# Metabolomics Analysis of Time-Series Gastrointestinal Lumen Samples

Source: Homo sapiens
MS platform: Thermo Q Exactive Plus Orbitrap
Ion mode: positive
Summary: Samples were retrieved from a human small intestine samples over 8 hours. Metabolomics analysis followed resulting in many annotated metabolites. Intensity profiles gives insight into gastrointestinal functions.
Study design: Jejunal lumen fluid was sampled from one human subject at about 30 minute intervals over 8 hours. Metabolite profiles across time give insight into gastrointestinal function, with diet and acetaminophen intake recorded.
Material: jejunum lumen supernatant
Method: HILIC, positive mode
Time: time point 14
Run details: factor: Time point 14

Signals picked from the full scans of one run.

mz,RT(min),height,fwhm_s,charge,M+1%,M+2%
279.1082,5.03,5.2e5,4,-,-,-
152.1074,5.04,2.4e6,8,-,-,-
324.1662,5.04,4.4e5,3,-,-,-
223.0543,5.04,2.9e5,4,-,-,-
178.0867,5.04,2.9e5,4,-,-,-
102.1280,5.05,2.4e6,9,-,-,-
254.1240,5.05,6.8e5,3,-,-,-
246.1131,5.05,4.5e5,6,-,-,-
240.1602,5.05,3.9e5,4,-,-,-
92.0371,5.05,3.0e5,4,-,-,-
282.1555,5.05,5.9e5,2,-,-,-
237.0974,5.05,5.2e5,4,-,-,-
431.3852,5.05,2.8e5,3,-,-,-
180.1023,5.06,1.0e6,7,1,14,-
151.0969,5.06,5.4e5,31,-,-,-
103.9558,5.06,2.7e5,7,-,-,-
142.0042,5.06,2.4e5,4,-,-,-
230.1182,5.07,2.3e6,23,-,-,-
305.1616,5.07,1.6e6,5,1,16,-
192.0660,5.07,1.2e6,3,-,-,-
377.2809,5.07,5.7e5,2,1,28,-
203.1394,5.07,4.3e5,3,-,-,-
208.0799,5.07,2.7e5,3,-,-,-
310.2022,5.08,9.0e5,4,1,19,-
134.0815,5.08,4.8e5,4,-,-,-
335.1723,5.08,4.5e5,5,-,-,-
116.1436,5.08,3.7e5,21,-,-,-
456.3330,5.08,3.4e5,3,-,-,-
88.1123,5.08,1.6e6,3,-,-,-
289.0476,5.08,4.8e5,3,-,-,-
208.1336,5.08,4.4e5,4,-,-,-
154.0867,5.08,2.7e5,5,-,-,-
228.1228,5.09,7.0e5,3,-,-,-
292.0665,5.09,3.6e5,4,-,-,-
113.7308,5.09,3.0e5,3,-,-,-
566.4006,5.10,1.9e6,5,1,39,-
172.1197,5.10,1.6e6,4,-,-,-
118.1227,5.10,1.2e6,3,-,-,-
214.1023,5.10,1.1e6,141,-,-,-
136.0485,5.10,7.0e5,4,-,-,-
290.1393,5.10,2.7e5,3,-,-,-
291.0456,5.10,2.5e5,3,-,-,-
118.0823,5.11,1.7e6,4,-,-,-
60.0447,5.11,1.2e6,12,-,-,-
175.1386,5.11,8.3e5,4,-,-,-
231.1416,5.11,6.3e5,3,-,-,-
180.1599,5.11,2.6e5,2,-,-,-
142.1594,5.11,2.5e5,6,-,-,-
160.1084,5.11,1.3e6,3,-,-,-
204.1025,5.11,1.3e6,4,1,14,-
124.0872,5.11,5.3e5,9,-,-,-
116.0789,5.11,4.7e5,4,-,-,-
210.0767,5.12,1.4e6,5,1,7,-
60.0641,5.12,4.4e5,12,-,-,-
139.0673,5.12,3.1e5,4,-,-,-
104.0708,5.13,4.7e5,3,-,-,-
232.1339,5.13,2.9e5,7,-,-,-
77.0387,5.14,1.9e6,16,-,-,-
190.0867,5.14,1.1e6,6,1,14,-
386.2910,5.14,8.2e5,3,1,29,-
214.0338,5.14,6.7e5,26,-,-,-
220.1198,5.14,5.1e5,5,-,-,-
285.1453,5.14,2.3e5,6,-,-,-
234.1355,5.14,7.6e5,3,-,-,-
215.1031,5.14,7.6e5,3,-,-,-
192.1024,5.14,4.4e5,4,-,-,-
111.0555,5.14,3.4e5,18,-,-,-
214.0713,5.14,2.5e5,10,-,-,-
136.0760,5.15,8.9e5,2,-,-,-
621.4237,5.15,5.4e5,3,1,40,-
624.4425,5.15,3.5e5,3,-,-,-
166.0867,5.16,1.4e6,5,1,9,-
384.2754,5.16,9.4e5,4,1,25,-
330.2283,5.16,4.4e5,4,-,-,-
508.3634,5.17,2.2e6,3,1,36,3
553.4227,5.17,1.7e6,4,1,33,-
472.3431,5.17,1.0e6,3,1,32,-
490.3540,5.17,7.0e5,3,1,39,-
128.0821,5.17,4.6e5,3,-,-,-
427.2561,5.17,4.6e5,3,-,-,-
238.0717,5.17,3.1e5,10,-,-,-
530.3467,5.17,2.7e5,3,1,41,-
214.1091,5.17,2.4e5,16,-,-,-
203.1395,5.18,2.7e5,4,-,-,-
525.3911,5.18,1.5e6,4,1,35,-
500.2859,5.19,3.0e5,7,-,-,-
118.0655,5.20,2.4e6,3,-,-,-
266.1394,5.20,6.9e5,29,1,19,-
515.3161,5.20,6.7e5,4,1,29,-
188.0710,5.20,5.1e5,4,-,-,-
209.1290,5.20,3.8e5,4,-,-,-
551.4066,5.20,3.7e5,3,1,13,-
96.0446,5.20,3.3e5,6,-,-,-
144.9825,5.21,2.2e6,82,-,-,-
84.0810,5.21,1.1e6,32,1,4,-
146.9807,5.21,1.0e6,39,-,-,-
543.3477,5.21,4.3e5,4,1,38,-
226.1193,5.21,3.8e5,3,-,-,-
172.1336,5.21,2.7e5,4,-,-,-
102.0916,5.21,2.5e5,7,-,-,-
